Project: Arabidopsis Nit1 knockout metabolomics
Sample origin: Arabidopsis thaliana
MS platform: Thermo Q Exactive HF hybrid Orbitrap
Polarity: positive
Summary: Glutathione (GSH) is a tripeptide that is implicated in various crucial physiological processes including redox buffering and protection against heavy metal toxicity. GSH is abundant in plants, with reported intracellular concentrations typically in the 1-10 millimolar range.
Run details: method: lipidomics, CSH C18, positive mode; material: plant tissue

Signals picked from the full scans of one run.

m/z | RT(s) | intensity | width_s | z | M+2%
800.617 | 348 | 1.5e6 | 4 | 1 | 12
540.536 | 348 | 1.3e6 | 3 | 1 | -
868.607 | 348 | 1.3e6 | 5 | 1 | 17
792.564 | 348 | 6.4e5 | 5 | 1 | -
920.562 | 348 | 5.9e5 | 3 | - | -
834.600 | 348 | 5.7e5 | 3 | 1 | -
789.523 | 348 | 4.6e5 | 6 | 1 | -
842.592 | 348 | 4.0e6 | 4 | 1 | 13
366.264 | 348 | 1.3e6 | 25 | - | -
864.573 | 348 | 9.3e5 | 4 | - | -
478.390 | 348 | 7.6e5 | 6 | - | -
988.695 | 348 | 7.1e5 | 3 | 1 | 21
537.395 | 348 | 6.1e5 | 5 | 1 | -
302.145 | 349 | 5.3e5 | 4 | - | -
451.358 | 349 | 1.4e6 | 3 | - | -
551.425 | 349 | 6.7e5 | 4 | 1 | -
503.410 | 349 | 1.5e6 | 3 | 1 | 4
452.363 | 349 | 7.7e5 | 4 | 1 | -
865.577 | 349 | 4.2e5 | 7 | 1 | -
961.805 | 350 | 1.5e6 | 4 | 1 | 27
939.824 | 351 | 3.8e6 | 3 | 1 | 27
749.624 | 351 | 3.7e6 | 3 | 1 | 17
629.455 | 351 | 2.1e6 | 4 | 1 | 13
573.488 | 351 | 2.0e6 | 3 | 1 | 11
637.560 | 351 | 2.0e6 | 3 | 1 | -
313.274 | 351 | 1.9e6 | 3 | 1 | -
152.128 | 351 | 1.3e6 | 3 | - | -
152.132 | 351 | 8.8e5 | 4 | - | -
956.850 | 351 | 7.7e5 | 3 | 1 | -
152.379 | 351 | 5.5e5 | 3 | - | -
153.367 | 351 | 4.4e5 | 4 | - | -
335.258 | 351 | 1.8e6 | 3 | - | -
671.440 | 351 | 5.6e5 | 4 | - | -
214.101 | 352 | 1.3e6 | 13 | - | -
490.426 | 352 | 8.5e5 | 3 | 1 | -
778.591 | 353 | 4.0e6 | 4 | 1 | 14
766.582 | 353 | 3.1e6 | 4 | 1 | -
473.400 | 353 | 2.7e6 | 5 | 1 | -
165.861 | 353 | 2.0e6 | 4 | - | -
617.515 | 353 | 1.8e6 | 3 | 1 | -
1165.008 | 353 | 1.5e6 | 2 | 1 | 33
662.574 | 353 | 1.4e6 | 3 | 1 | 17
165.865 | 353 | 1.3e6 | 4 | - | -
731.492 | 353 | 1.1e6 | 2 | - | -
655.471 | 353 | 9.4e5 | 3 | 1 | -
166.111 | 353 | 8.8e5 | 4 | - | -
599.504 | 353 | 8.7e5 | 2 | 1 | -
337.274 | 353 | 8.5e5 | 3 | 1 | -
800.656 | 353 | 8.3e5 | 5 | - | -
607.392 | 353 | 7.8e5 | 4 | - | -
166.116 | 353 | 6.3e5 | 4 | - | -
767.635 | 353 | 5.8e5 | 2 | 1 | -
170.122 | 353 | 5.6e5 | 4 | - | -
158.632 | 353 | 5.6e5 | 3 | - | -
1191.024 | 353 | 5.2e5 | 3 | 1 | -
187.636 | 353 | 5.0e5 | 4 | - | -
661.551 | 353 | 4.6e5 | 4 | - | -
758.569 | 353 | 4.4e5 | 2 | - | -
748.594 | 353 | 6.3e5 | 4 | - | -
236.074 | 353 | 9.6e5 | 47 | - | -
406.794 | 354 | 7.9e5 | 5 | 2 | -
683.491 | 354 | 1.4e6 | 4 | - | -
723.510 | 354 | 6.5e5 | 3 | 1 | -
1126.046 | 354 | 5.1e5 | 3 | 1 | -
707.492 | 354 | 3.5e6 | 3 | - | -
736.544 | 354 | 2.1e6 | 4 | 1 | 15
788.617 | 354 | 1.8e6 | 3 | - | -
800.617 | 354 | 1.6e6 | 2 | 1 | 20
856.607 | 354 | 1.4e6 | 2 | 1 | 32
887.568 | 354 | 1.2e6 | 2 | 1 | -
170.117 | 354 | 9.1e5 | 4 | - | -
722.531 | 354 | 7.3e5 | 3 | - | -
812.581 | 354 | 6.7e5 | 3 | 1 | -
848.506 | 354 | 6.4e5 | 2 | 1 | -
701.411 | 354 | 5.6e5 | 4 | - | -
801.660 | 354 | 4.6e5 | 3 | - | -
131.163 | 355 | 1.6e6 | 12 | - | -
503.410 | 357 | 8.6e5 | 4 | 1 | -
520.437 | 357 | 4.8e5 | 3 | - | -
141.001 | 357 | 4.0e6 | 39 | 1 | 5
219.048 | 357 | 7.9e5 | 59 | - | -
313.274 | 357 | 3.6e6 | 4 | 1 | -
577.520 | 357 | 3.2e6 | 4 | 1 | -
339.290 | 357 | 2.8e6 | 4 | 1 | -
595.530 | 357 | 1.0e6 | 4 | - | -
837.523 | 357 | 4.6e5 | 4 | 1 | 43
228.105 | 358 | 6.4e5 | 43 | - | -
420.810 | 358 | 5.5e5 | 4 | 1 | -
629.567 | 358 | 5.4e5 | 3 | 1 | -
194.888 | 358 | 4.7e5 | 4 | - | -
770.571 | 358 | 3.0e6 | 3 | 1 | 9
865.527 | 358 | 1.4e6 | 3 | 1 | 24
131.163 | 358 | 1.4e6 | 3 | 1 | -
802.642 | 358 | 1.3e6 | 3 | 1 | 16
909.538 | 358 | 1.3e6 | 4 | 1 | 36
795.539 | 358 | 1.2e6 | 4 | 1 | -
792.554 | 358 | 5.5e5 | 4 | 1 | -
840.613 | 358 | 5.3e5 | 3 | 1 | -
908.530 | 358 | 4.9e5 | 4 | - | -
930.680 | 358 | 4.9e5 | 3 | 1 | -
